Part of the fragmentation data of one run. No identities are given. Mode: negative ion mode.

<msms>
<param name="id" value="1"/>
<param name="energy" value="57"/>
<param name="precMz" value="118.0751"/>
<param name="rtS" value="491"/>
<x>72.009 74.025 75.028 100.926</x>
<int>68 100 2 1</int>
</msms>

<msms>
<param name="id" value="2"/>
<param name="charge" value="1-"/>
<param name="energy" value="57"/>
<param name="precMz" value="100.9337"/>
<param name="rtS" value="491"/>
<x>99.904 99.926 100.926 100.933 100.961</x>
<int>1 100 5 1 1</int>
</msms>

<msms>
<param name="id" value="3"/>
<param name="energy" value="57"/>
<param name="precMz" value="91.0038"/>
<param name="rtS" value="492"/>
<x>70.760 78.697 88.581</x>
<int>93 98 100</int>
</msms>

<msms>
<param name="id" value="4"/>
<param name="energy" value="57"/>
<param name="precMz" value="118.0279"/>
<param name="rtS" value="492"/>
<x>72.009 74.025</x>
<int>72 100</int>
</msms>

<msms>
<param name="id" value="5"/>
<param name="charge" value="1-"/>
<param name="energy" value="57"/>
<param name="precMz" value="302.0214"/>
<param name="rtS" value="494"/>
<x>72.009 99.926 115.921 116.929 131.915 156.984 200.975 201.010 202.990 228.969 240.021 258.031</x>
<int>11 100 35 19 3 3 3 5 14 3 15 8</int>
</msms>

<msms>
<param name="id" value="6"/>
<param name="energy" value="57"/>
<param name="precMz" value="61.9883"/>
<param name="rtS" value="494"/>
<x>61.988</x>
<int>100</int>
</msms>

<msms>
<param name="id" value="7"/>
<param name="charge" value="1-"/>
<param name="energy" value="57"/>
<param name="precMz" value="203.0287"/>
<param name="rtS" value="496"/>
<x>61.988 72.009 74.025 99.926 100.926 101.924 101.981 115.921 116.929 118.051 159.002 203.028</x>
<int>100 3 3 6 2 2 2 3 2 13 3 5</int>
</msms>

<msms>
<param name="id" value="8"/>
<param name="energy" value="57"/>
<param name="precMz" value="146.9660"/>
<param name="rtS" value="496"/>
<x>57.035 61.988 82.951 85.030 87.926 101.024 102.949 103.040 117.919 123.946 129.019</x>
<int>2 100 1 4 2 3 4 3 2 3 10</int>
</msms>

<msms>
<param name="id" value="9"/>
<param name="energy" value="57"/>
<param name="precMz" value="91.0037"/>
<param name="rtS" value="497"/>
<x>63.797 68.780 75.794</x>
<int>77 87 100</int>
</msms>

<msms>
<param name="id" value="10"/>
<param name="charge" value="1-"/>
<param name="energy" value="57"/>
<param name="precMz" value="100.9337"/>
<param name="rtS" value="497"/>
<x>99.904 99.926 100.926 100.934 100.946 100.961</x>
<int>1 100 5 1 1 1</int>
</msms>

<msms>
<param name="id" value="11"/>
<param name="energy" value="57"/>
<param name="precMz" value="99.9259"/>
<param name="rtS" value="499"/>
<x>87.000 99.926</x>
<int>1 100</int>
</msms>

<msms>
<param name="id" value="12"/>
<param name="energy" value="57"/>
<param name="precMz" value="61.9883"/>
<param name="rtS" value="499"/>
<x>61.988</x>
<int>100</int>
</msms>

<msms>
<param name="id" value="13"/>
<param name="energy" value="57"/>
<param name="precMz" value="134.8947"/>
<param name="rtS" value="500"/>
<x>75.009 90.878 99.926 134.895</x>
<int>8 1 24 100</int>
</msms>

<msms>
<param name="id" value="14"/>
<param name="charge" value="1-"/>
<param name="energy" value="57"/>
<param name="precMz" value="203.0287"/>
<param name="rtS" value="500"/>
<x>61.988 72.009 74.025 94.029 99.926 100.926 101.924 101.981 115.921 117.929 118.051 161.110 203.029</x>
<int>100 4 3 1 15 3 2 2 6 1 12 2 5</int>
</msms>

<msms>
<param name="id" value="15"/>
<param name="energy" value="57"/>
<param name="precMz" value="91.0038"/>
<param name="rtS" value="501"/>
<x>74.733 74.756</x>
<int>87 100</int>
</msms>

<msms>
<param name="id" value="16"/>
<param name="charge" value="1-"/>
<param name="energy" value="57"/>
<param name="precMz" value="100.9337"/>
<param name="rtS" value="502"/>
<x>99.926 99.947 100.926 100.934 100.946</x>
<int>100 2 6 1 1</int>
</msms>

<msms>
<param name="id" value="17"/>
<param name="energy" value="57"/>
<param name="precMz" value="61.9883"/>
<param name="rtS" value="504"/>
<x>61.988</x>
<int>100</int>
</msms>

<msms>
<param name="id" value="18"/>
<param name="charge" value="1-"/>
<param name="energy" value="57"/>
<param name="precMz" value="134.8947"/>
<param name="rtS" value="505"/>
<x>75.009 98.888 99.926 134.895</x>
<int>5 1 21 100</int>
</msms>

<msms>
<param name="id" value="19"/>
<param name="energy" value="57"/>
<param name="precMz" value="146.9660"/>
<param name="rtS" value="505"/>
<x>61.988 87.925 90.933 102.949 123.946 129.019</x>
<int>100 2 1 5 3 3</int>
</msms>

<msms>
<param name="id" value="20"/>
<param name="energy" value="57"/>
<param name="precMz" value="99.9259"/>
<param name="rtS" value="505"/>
<x>58.987 64.888 77.009 99.926</x>
<int>1 1 1 100</int>
</msms>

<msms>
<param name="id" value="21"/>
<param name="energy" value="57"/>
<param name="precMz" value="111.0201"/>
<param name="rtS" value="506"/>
<x>51.186 72.790 81.563 111.020</x>
<int>18 21 22 100</int>
</msms>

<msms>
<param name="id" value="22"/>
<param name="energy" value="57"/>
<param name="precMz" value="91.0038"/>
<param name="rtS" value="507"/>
<x>56.590 65.663 67.145 74.985 85.640</x>
<int>86 100 97 87 88</int>
</msms>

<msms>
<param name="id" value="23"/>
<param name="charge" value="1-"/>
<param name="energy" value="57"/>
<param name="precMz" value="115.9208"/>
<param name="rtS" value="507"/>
<x>72.045 73.029 98.025 99.926 115.921</x>
<int>5 7 10 100 46</int>
</msms>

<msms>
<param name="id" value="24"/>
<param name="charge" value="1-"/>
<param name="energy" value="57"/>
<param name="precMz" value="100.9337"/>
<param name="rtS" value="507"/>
<x>99.926 99.947 100.926 100.934 100.946</x>
<int>100 2 5 1 1</int>
</msms>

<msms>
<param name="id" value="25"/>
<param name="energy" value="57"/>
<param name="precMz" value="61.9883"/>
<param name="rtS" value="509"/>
<x>61.988</x>
<int>100</int>
</msms>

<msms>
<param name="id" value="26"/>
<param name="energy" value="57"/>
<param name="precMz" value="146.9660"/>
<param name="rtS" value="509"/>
<x>61.988 87.925 102.949 123.946 129.020</x>
<int>100 2 3 3 1</int>
</msms>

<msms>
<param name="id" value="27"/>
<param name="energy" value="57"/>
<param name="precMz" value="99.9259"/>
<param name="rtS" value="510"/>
<x>92.254 99.926</x>
<int>1 100</int>
</msms>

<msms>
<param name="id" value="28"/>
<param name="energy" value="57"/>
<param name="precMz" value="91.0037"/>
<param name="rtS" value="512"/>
<x>52.854 69.855</x>
<int>100 90</int>
</msms>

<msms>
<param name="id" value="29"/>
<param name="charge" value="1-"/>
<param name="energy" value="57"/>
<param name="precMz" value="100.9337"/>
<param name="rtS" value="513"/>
<x>99.905 99.926 100.926 100.933 100.946</x>
<int>1 100 6 1 1</int>
</msms>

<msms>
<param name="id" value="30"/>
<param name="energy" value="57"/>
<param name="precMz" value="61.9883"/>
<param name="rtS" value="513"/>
<x>61.988</x>
<int>100</int>
</msms>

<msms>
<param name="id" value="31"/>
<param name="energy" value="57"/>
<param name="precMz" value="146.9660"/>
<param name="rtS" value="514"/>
<x>61.988 85.030 102.949 103.040 108.976 123.947 129.020</x>
<int>100 8 7 3 3 4 14</int>
</msms>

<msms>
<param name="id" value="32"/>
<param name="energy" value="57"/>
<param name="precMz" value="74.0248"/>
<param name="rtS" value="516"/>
<x>72.009 74.025</x>
<int>1 100</int>
</msms>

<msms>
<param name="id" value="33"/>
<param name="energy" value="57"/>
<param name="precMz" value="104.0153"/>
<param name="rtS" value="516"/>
<x>72.009 74.025</x>
<int>74 100</int>
</msms>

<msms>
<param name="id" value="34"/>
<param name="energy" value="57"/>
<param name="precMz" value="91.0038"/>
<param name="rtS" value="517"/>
<x>67.179</x>
<int>100</int>
</msms>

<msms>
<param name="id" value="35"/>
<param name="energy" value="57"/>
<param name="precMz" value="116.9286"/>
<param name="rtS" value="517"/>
<x>72.009 73.030 74.025 99.009 99.904 99.926 100.926 116.929</x>
<int>1 16 1 1 1 70 3 100</int>
</msms>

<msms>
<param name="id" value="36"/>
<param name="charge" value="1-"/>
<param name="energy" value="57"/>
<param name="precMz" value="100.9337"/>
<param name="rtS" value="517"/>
<x>89.043 100.933</x>
<int>57 100</int>
</msms>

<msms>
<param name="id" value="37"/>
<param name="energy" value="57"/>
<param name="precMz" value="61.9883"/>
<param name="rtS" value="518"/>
<x>61.988</x>
<int>100</int>
</msms>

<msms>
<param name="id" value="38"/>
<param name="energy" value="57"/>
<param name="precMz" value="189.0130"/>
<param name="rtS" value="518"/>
<x>61.988 72.009 74.025 99.926 100.926 101.924 104.035 115.921 116.921 117.929 160.893 189.013</x>
<int>100 2 2 3 9 2 13 2 4 2 1 3</int>
</msms>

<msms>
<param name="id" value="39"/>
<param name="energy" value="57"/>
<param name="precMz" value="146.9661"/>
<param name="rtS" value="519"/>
<x>57.034 61.988 83.984 85.030 87.925 102.949 123.947 129.019 138.956</x>
<int>1 100 1 1 1 2 2 4 1</int>
</msms>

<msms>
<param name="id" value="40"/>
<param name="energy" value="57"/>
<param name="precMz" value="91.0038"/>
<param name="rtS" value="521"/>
<x>75.444 76.309</x>
<int>83 100</int>
</msms>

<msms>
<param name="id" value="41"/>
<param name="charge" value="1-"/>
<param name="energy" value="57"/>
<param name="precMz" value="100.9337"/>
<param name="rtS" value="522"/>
<x>99.926 99.949 100.926 100.933 100.946 100.961</x>
<int>100 1 7 1 1 1</int>
</msms>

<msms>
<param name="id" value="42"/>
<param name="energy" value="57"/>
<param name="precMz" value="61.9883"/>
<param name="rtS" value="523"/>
<x>61.988</x>
<int>100</int>
</msms>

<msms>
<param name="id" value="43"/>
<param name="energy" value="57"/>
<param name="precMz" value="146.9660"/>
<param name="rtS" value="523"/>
<x>61.988 87.926 102.949 103.040 103.060 123.947 129.019</x>
<int>100 6 8 4 4 10 4</int>
</msms>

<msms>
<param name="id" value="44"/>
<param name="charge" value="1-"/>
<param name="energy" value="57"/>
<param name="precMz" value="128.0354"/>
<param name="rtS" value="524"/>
<x>79.027 128.035</x>
<int>2 100</int>
</msms>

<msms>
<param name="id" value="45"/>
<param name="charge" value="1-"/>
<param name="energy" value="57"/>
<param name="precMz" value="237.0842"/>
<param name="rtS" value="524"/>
<x>61.988 69.874 70.676 71.709 72.381 81.071 91.338 119.681 145.341 203.219</x>
<int>100 2 2 2 2 2 2 2 2 2</int>
</msms>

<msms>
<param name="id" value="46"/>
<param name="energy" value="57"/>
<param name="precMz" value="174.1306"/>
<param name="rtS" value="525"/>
<x>131.059 131.083 131.111 132.086</x>
<int>2 100 2 2</int>
</msms>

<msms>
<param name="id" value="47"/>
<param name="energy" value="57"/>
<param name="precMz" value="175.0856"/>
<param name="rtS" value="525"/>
<x>131.083 132.087 132.114 133.087</x>
<int>31 100 2 4</int>
</msms>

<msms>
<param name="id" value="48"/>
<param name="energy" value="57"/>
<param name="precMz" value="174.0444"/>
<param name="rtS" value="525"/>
<x>131.059 131.083 131.111 132.087</x>
<int>2 100 2 2</int>
</msms>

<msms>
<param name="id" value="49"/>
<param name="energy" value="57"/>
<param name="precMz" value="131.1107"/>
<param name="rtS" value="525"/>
<x>83.062 85.077 112.012 113.072 114.056 131.113</x>
<int>100 65 35 49 32 67</int>
</msms>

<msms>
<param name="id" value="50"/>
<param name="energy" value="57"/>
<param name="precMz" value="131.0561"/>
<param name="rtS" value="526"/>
<x>56.031 83.062 85.077 131.054</x>
<int>35 100 40 57</int>
</msms>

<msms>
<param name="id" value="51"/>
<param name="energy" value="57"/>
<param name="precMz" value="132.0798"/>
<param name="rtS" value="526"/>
<x>69.021 84.065 99.926 114.076 115.921</x>
<int>4 8 12 7 100</int>
</msms>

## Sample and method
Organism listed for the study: Eggerthella lenta
MS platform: Thermo Q Exactive HF hybrid Orbitrap
Sample: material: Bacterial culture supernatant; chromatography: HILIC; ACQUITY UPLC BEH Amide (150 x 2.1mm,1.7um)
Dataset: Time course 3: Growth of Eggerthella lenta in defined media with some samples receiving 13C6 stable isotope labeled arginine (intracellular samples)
